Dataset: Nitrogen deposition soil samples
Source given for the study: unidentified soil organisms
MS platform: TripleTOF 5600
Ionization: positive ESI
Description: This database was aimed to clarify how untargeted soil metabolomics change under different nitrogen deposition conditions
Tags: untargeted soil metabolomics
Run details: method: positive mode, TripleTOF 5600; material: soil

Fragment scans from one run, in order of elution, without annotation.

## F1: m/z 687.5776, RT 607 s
strong (>30%): 669.625 597.539 687.584 669.595 387.344 386.337 651.595 403.368 597.509 615.554 307.225 388.349 615.525
medium (5-30%): 670.633 404.366 633.536 579.491 105.069 633.565 385.338 670.656 669.526 669.668 579.520 97.103 670.606 669.550 257.137

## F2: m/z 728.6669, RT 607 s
strong (>30%): 665.596 384.326 683.603
medium (5-30%): 401.351 728.662 367.301 647.637 683.658
weak (<5%): 675.561 355.353 666.633 710.633 381.372 693.560 355.295 297.221

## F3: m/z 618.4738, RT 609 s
strong (>30%): 397.384
medium (5-30%): 204.086 600.503 168.066 138.058 95.085 395.371 135.119 144.064 161.138 229.195
weak (<5%): 413.379 401.224 350.247 186.080 67.056 601.511 261.262 583.458 257.219 243.218 231.209 81.071 123.116 121.103 105.070 413.366 149.135

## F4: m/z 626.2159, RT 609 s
strong (>30%): 591.503 573.482 355.070 335.265 313.275 608.542 371.110
medium (5-30%): 261.222 311.261 317.252 573.531 590.536 573.504 243.213 95.088 339.294 267.005 223.072 608.506 341.032 81.073 149.143 57.073 123.125 327.260 309.243 609.337 590.566

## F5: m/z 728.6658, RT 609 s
strong (>30%): 665.592 705.576 683.602 384.324 401.349
medium (5-30%): 705.639 647.643 693.562 355.302
weak (<5%): 647.614 665.644 386.342 711.648 693.621 666.587 201.164 131.089 710.580 710.603 693.523 355.288 337.292

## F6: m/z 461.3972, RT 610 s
strong (>30%): 420.331
medium (5-30%): 445.111 85.104 416.383 382.308 179.064 298.198 71.090
weak (<5%): 149.021 420.306 57.073 81.073 419.324 149.029 94.068 360.327

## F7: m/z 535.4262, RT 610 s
strong (>30%): 332.295 248.200 290.250 281.054
medium (5-30%): 503.101 213.107 243.174 381.277 147.062
weak (<5%): 107.089 94.064 381.291

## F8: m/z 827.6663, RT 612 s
strong (>30%): 827.654 419.328 431.331
medium (5-30%): 809.591
weak (<5%): 791.610 792.659 363.257 431.389 420.327 792.687 791.642 774.590 774.645 397.349 437.358 792.729 773.582 430.321 522.469

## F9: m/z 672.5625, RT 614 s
strong (>30%): 654.599 609.490 385.335
medium (5-30%): 373.334 600.550 165.091 384.332 636.560 389.354 372.324 636.606 401.355 385.231 282.281 429.370 654.551 619.508 131.089 402.352 654.644 411.373 637.547 297.242
weak (<5%): 386.331 372.343 181.104 133.069 637.574

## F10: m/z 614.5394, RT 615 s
strong (>30%): 299.262 327.294 561.479 596.536 579.463 578.569 280.218
medium (5-30%): 599.438 599.453 596.586 535.440 579.495 80.052 596.436 355.284 121.064 579.526 398.341

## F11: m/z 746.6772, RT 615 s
strong (>30%): 665.595 701.612 384.328
medium (5-30%): 401.354 683.607 746.680
weak (<5%): 693.616 355.298 666.620 669.609

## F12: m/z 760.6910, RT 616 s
strong (>30%): 665.593 384.326 701.621 401.351
medium (5-30%): 683.610 355.298 701.582 725.539
weak (<5%): 697.638 367.293 131.085 683.576 402.333 80.052

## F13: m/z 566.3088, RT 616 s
strong (>30%): 121.070 530.476 163.080 237.146 107.047 189.091 249.092
medium (5-30%): 217.190 89.060 177.093 158.160

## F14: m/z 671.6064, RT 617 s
strong (>30%): 653.590 372.323
medium (5-30%): 384.324 671.610 401.355 389.350 635.589 653.556 355.300 599.529 636.534 105.070
weak (<5%): 337.284 637.466 131.087 305.230 305.247 654.592 635.561 67.059

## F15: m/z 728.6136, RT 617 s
strong (>30%): 665.596 728.609
medium (5-30%): 401.354 384.326 710.627 683.605 683.636 664.645 381.384 693.575 645.648 683.665 386.347 669.614 355.300 710.552 645.632
weak (<5%): 726.573 693.553 692.578 665.656 364.361 647.684 693.491 647.634 131.094 726.591 382.309

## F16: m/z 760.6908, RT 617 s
strong (>30%): 665.595 701.619 384.329 401.355
medium (5-30%): 683.621 683.593
weak (<5%): 702.630 498.390 355.297 707.564 372.336

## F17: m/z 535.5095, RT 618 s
strong (>30%): 281.053 332.288 147.069 503.110
medium (5-30%): 133.066 94.067 535.506 290.253 207.036 173.090 73.051
weak (<5%): 248.211 60.085

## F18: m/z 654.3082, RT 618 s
strong (>30%): 601.519 619.530 654.312
medium (5-30%): 163.078 636.530 339.284 337.277 133.065 339.296 423.354 107.049 105.072 601.583 145.070 81.073 147.083 339.159 335.275 109.104 95.089 319.259
weak (<5%): 545.495 67.055 359.258 189.094 307.133 171.083 131.085

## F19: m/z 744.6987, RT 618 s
strong (>30%): 726.543 667.609 401.347 386.345 726.626 276.268
medium (5-30%): 259.250 744.692 663.577 397.347 685.618 564.504 355.076 528.475 546.484 691.529 403.359 564.480 384.333 667.562 667.642 663.513 288.256 267.000 726.578 691.566 546.464 401.369

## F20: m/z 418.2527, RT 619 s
strong (>30%): 201.111 129.056 46.069 401.235 111.044 401.210 329.162
medium (5-30%): 183.100 394.403 101.058 191.106 418.257 394.429 83.050 101.067

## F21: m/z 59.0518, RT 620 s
strong (>30%): 43.021
medium (5-30%): 42.018 41.045
weak (<5%): 59.053 53.006

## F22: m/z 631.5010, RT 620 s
strong (>30%): 631.493
medium (5-30%): 596.486 595.518 375.242 336.263
weak (<5%): 335.256 614.466 337.275 578.535 335.276 596.454 261.224 395.366 95.083 319.221 259.199 148.117 121.099

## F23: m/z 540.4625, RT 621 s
strong (>30%): 540.461
medium (5-30%): 522.461 522.489 256.260 285.046 100.112 130.163 130.121 129.098
weak (<5%): 101.059 174.113 138.094 60.048 130.068 126.091

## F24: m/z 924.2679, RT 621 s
strong (>30%): 355.072 371.102 924.264 429.093 445.123
medium (5-30%): 889.231 341.023 281.051 267.002 297.086 411.349 121.064 519.142 415.041 503.099 503.124
weak (<5%): 73.049 223.068 147.079 221.087 873.193 147.064 223.059

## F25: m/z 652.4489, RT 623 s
strong (>30%): 607.386 551.326 495.264 617.511 652.457 439.204
medium (5-30%): 339.291 383.142 353.268 634.591 617.581 251.239 617.476
weak (<5%): 167.105 279.232 424.359 384.392 383.412 169.120 111.043 95.087 337.265 81.072 105.073 567.493 121.104 179.152 100.114

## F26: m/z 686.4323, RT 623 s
strong (>30%): 668.612 386.340 80.051
medium (5-30%): 387.341 495.269 669.641 385.334 402.359 669.618 607.377 403.365 607.406 384.326 403.389 551.340 404.376 551.320 651.479
weak (<5%): 105.069 401.345 401.364 669.589 668.682 651.543 439.197 387.379 383.126 356.305

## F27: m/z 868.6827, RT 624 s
strong (>30%): 833.647 833.606 815.637
medium (5-30%): 411.361 655.518 185.114 571.526 289.166 537.392 412.374 833.702 457.425 761.570 591.490 571.516
weak (<5%): 81.069 412.362 193.190 761.601 165.164 545.482 97.110

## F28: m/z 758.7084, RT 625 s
strong (>30%): 758.705 667.605
medium (5-30%): 411.367 74.099 685.614 723.545 401.350 395.370 386.339 701.622 723.677 705.593 384.317 425.338
weak (<5%): 384.344 393.345 679.447 677.530 663.555 467.367 281.056 740.582 414.381 665.636 504.109 102.129 467.392 421.314

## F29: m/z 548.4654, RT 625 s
strong (>30%): 548.468
weak (<5%): 69.070

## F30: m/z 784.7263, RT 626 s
strong (>30%): 667.613 685.615
medium (5-30%): 386.346 784.728 384.326 403.370 401.351 100.112
weak (<5%): 105.071 355.298 685.671 668.628 667.547
